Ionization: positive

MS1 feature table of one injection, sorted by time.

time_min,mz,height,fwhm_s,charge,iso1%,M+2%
7.16,311.224,5.4e1,4,-,-,-
7.16,301.071,4.8e1,5,-,-,-
7.17,257.192,7.0e1,4,1,18,-
7.17,367.184,6.5e1,5,-,-,-
7.17,679.435,6.4e1,4,1,46,-
7.17,708.367,5.9e1,4,-,-,-
7.17,603.417,5.0e1,3,-,-,-
7.17,374.291,4.4e1,5,-,-,-
7.17,692.361,3.6e1,4,-,-,-
7.17,135.119,3.5e1,4,-,-,-
7.17,506.350,3.3e1,4,-,-,-
7.17,424.149,2.6e1,4,-,-,-
7.17,718.360,1.7e1,3,-,-,-
7.17,107.085,1.5e1,4,-,-,-
7.18,159.115,6.0e1,3,-,-,-
7.18,177.128,6.0e1,5,-,-,-
7.18,621.430,4.9e1,3,-,-,-
7.18,594.281,3.7e1,4,-,-,-
7.18,133.102,3.1e1,4,-,-,-
7.18,167.142,3.0e1,2,-,-,-
7.18,125.095,1.4e1,4,-,-,-
7.18,283.113,1.3e1,3,-,-,-
7.19,1091.495,3.3e1,3,-,-,-
7.19,308.089,1.4e1,7,-,-,-
7.19,169.983,1.3e1,4,-,-,-
7.19,647.195,1.2e1,4,-,-,-
7.20,366.131,1.9e1,4,-,-,-
7.21,557.158,4.8e1,4,1,34,-
7.22,598.314,2.1e1,6,-,-,-
7.22,139.991,1.4e1,6,-,-,-
7.24,297.226,4.1e1,5,-,-,-
7.24,675.235,3.0e1,2,-,-,-
7.24,111.985,2.9e1,9,-,-,-
7.24,158.002,2.7e1,4,-,-,-
7.24,159.961,1.4e1,6,-,-,-
7.26,186.957,5.3e1,20,-,-,-
7.26,616.277,1.8e1,5,-,-,-
7.26,102.016,1.2e1,5,-,-,-
7.27,113.964,7.1e1,23,-,-,-
7.27,112.959,1.3e1,7,-,-,-
7.27,1461.630,1.2e1,3,-,-,-
7.28,149.956,1.2e1,6,-,-,-
7.29,660.144,1.5e1,5,-,-,-
7.30,659.131,2.5e1,6,-,-,-
7.31,130.008,1.5e1,6,-,-,-
7.33,111.982,2.8e1,3,-,-,-
7.34,158.004,3.2e1,16,-,-,-
7.35,128.953,6.9e1,40,-,-,-
7.36,115.965,2.1e1,15,-,-,-
7.36,156.971,1.2e1,4,-,-,-
7.37,112.957,1.6e1,4,-,-,-
7.37,114.972,1.2e1,9,-,-,-
7.38,141.961,5.6e1,16,-,-,-
7.39,110.018,2.6e1,29,-,-,-
7.39,331.088,2.0e1,6,-,-,-
7.39,100.508,1.7e1,15,-,-,-
7.40,112.016,3.9e1,21,-,-,-
7.43,112.965,1.3e1,4,-,-,-
7.44,401.172,1.8e1,3,-,-,-
7.45,169.977,1.8e1,3,-,-,-
7.46,154.991,2.1e1,3,-,-,-
7.46,156.975,1.9e1,4,-,-,-
7.51,158.001,2.7e1,4,-,-,-
7.51,111.984,2.6e1,4,-,-,-
7.51,145.934,1.6e1,6,-,-,-
7.53,130.010,1.6e1,4,-,-,-
7.54,283.063,6.0e1,5,-,-,-
7.54,211.134,4.4e1,2,-,-,-
7.54,123.119,2.0e1,6,-,-,-
7.55,238.068,5.1e1,3,-,-,-
7.56,613.304,7.3e1,3,-,-,-
7.57,111.981,2.3e1,5,-,-,-
7.59,369.203,4.7e1,6,-,-,-
7.59,151.114,2.6e1,5,-,-,-
7.59,259.208,2.5e1,3,-,-,-
7.59,161.131,1.8e1,4,-,-,-
7.59,817.325,1.6e1,4,-,-,-
7.59,362.290,5.9e1,5,-,-,-
7.59,370.191,1.5e1,5,-,-,-
7.60,489.353,5.3e1,5,-,-,-
7.60,267.068,5.3e1,3,-,-,-
7.60,376.305,4.2e1,7,-,-,-
7.60,696.386,2.8e1,5,1,47,-
7.60,882.477,2.2e1,4,-,-,-
7.60,257.220,1.8e1,5,-,-,-
7.60,722.386,1.6e1,4,-,-,-
7.60,125.096,1.4e1,4,-,-,-
7.61,177.127,6.9e1,3,-,-,-
7.61,683.459,6.7e1,4,-,-,-
7.61,1097.559,5.9e1,5,-,-,-
7.61,348.275,5.2e1,3,-,-,-
7.61,367.147,4.2e1,6,-,-,-
7.61,389.165,4.2e1,6,-,-,-
7.61,625.462,3.7e1,4,-,-,-
7.61,686.437,3.6e1,5,-,-,-
7.61,171.100,3.0e1,4,-,-,-
7.61,1101.554,1.8e1,3,-,-,-
7.61,169.974,1.7e1,4,-,-,-
7.61,107.084,1.5e1,3,-,-,-
7.62,159.116,7.2e1,5,-,-,-
7.62,133.101,4.2e1,3,-,-,-
7.62,167.143,4.2e1,5,-,-,-
7.62,596.290,3.6e1,4,-,-,-
7.62,779.308,2.2e1,6,-,-,-
7.63,112.019,3.1e1,4,-,-,-
7.64,165.129,4.6e1,7,-,-,-
7.64,186.960,4.4e1,5,-,-,-
7.64,158.005,1.8e1,7,-,-,-
7.64,112.959,1.6e1,3,-,-,-
7.65,111.987,2.1e1,3,-,-,-
7.66,115.965,1.4e1,7,-,-,-
7.67,145.930,1.3e1,7,-,-,-
7.68,598.320,4.7e1,4,-,-,-
7.69,267.111,4.8e1,3,-,-,-
7.69,599.319,4.6e1,3,-,-,-
7.69,239.070,3.6e1,4,-,-,-
7.69,601.322,2.5e1,4,-,-,-
7.70,105.068,3.4e1,6,-,-,-
7.70,454.271,3.1e1,4,-,-,-
7.71,237.147,4.9e1,4,-,-,-
7.71,486.248,4.9e1,4,-,-,-
7.71,536.155,2.8e1,4,-,-,-
7.71,215.167,2.7e1,3,-,-,-
7.71,123.083,2.2e1,5,-,-,-
7.71,107.087,2.0e1,5,-,-,-
7.71,109.102,1.7e1,5,-,-,-
7.71,115.077,1.5e1,5,-,-,-
7.72,452.220,6.7e1,5,-,-,-
7.72,487.240,6.7e1,5,-,-,-
7.72,480.237,6.6e1,4,-,-,-
7.72,135.117,5.4e1,6,-,-,-
7.72,752.314,4.3e1,4,-,-,-
7.72,121.103,3.1e1,5,-,-,-
7.72,721.353,1.4e1,3,-,-,-
7.73,119.085,7.2e1,5,-,-,-
7.77,139.986,2.5e1,4,-,-,-
7.78,169.978,2.1e1,4,-,-,-
7.78,171.990,1.3e1,4,-,-,-
7.80,111.984,3.4e1,10,-,-,-
7.80,154.993,2.0e1,6,-,-,-
7.80,171.996,1.7e1,5,-,-,-
7.81,111.522,1.4e1,13,-,-,-
7.81,139.990,1.6e1,9,-,-,-
7.83,128.953,6.7e1,70,-,-,-
7.83,110.019,2.9e1,21,-,-,-
7.84,113.964,6.5e1,21,-,-,-
7.86,115.963,1.5e1,3,-,-,-
7.86,112.016,4.1e1,25,-,-,-
7.87,186.960,5.4e1,12,-,-,-
7.88,145.927,1.4e1,5,-,-,-
7.88,112.959,1.3e1,6,-,-,-
7.88,184.981,1.2e1,3,-,-,-
7.91,576.202,2.5e1,3,-,-,-
7.93,620.236,2.3e1,4,-,-,-
7.94,505.275,6.1e1,6,-,-,-
7.94,680.260,5.6e1,6,-,-,-
7.94,684.262,3.9e1,4,-,-,-
7.94,284.247,2.8e1,3,-,-,-
7.94,1223.567,2.3e1,3,1,76,-
7.94,141.981,1.3e1,4,-,-,-
7.94,618.245,1.3e1,5,-,-,-
7.95,682.272,4.8e1,6,-,-,-
7.95,679.257,4.1e1,3,-,-,-
7.95,249.062,2.0e1,5,-,-,-
7.95,445.283,1.3e1,5,-,-,-
7.96,513.283,5.9e1,6,-,-,-
7.96,487.278,4.7e1,6,-,-,-
7.96,603.348,2.8e1,6,-,-,-
7.97,275.202,2.2e1,5,-,-,-
7.97,552.316,1.3e1,3,-,-,-
7.97,485.284,4.6e1,6,-,-,-
7.98,609.289,2.3e1,2,-,-,-
7.99,299.236,6.9e1,4,-,-,-
7.99,637.226,3.9e1,4,-,-,-
7.99,154.989,1.6e1,5,-,-,-
7.99,156.968,1.3e1,5,-,-,-
8.00,547.289,7.2e1,6,1,49,-
8.00,511.272,2.9e1,5,-,-,-
8.01,111.986,2.3e1,7,-,-,-
8.03,241.882,1.3e1,6,-,-,-
8.08,301.250,4.7e1,5,-,-,-
8.08,130.007,1.4e1,11,-,-,-
8.08,576.147,1.2e1,6,-,-,-
8.08,113.965,6.1e1,10,-,-,-
8.08,156.967,1.4e1,3,-,-,-
8.09,130.965,6.9e1,5,-,-,-
8.09,679.246,2.5e1,4,-,-,-
8.10,158.004,2.6e1,16,-,-,-
8.12,111.517,1.3e1,5,-,-,-
8.13,112.016,4.1e1,12,-,-,-
8.13,114.972,1.4e1,5,-,-,-
8.14,110.020,3.1e1,5,-,-,-
8.17,149.022,2.9e1,4,-,-,-
8.20,169.979,1.8e1,9,-,-,-
8.21,141.962,4.7e1,18,-,-,-
8.21,110.016,2.6e1,5,-,-,-
8.22,145.929,1.7e1,5,-,-,-
8.24,130.006,1.9e1,2,-,-,-
8.25,158.001,2.9e1,11,-,-,-
8.26,111.982,3.1e1,8,-,-,-
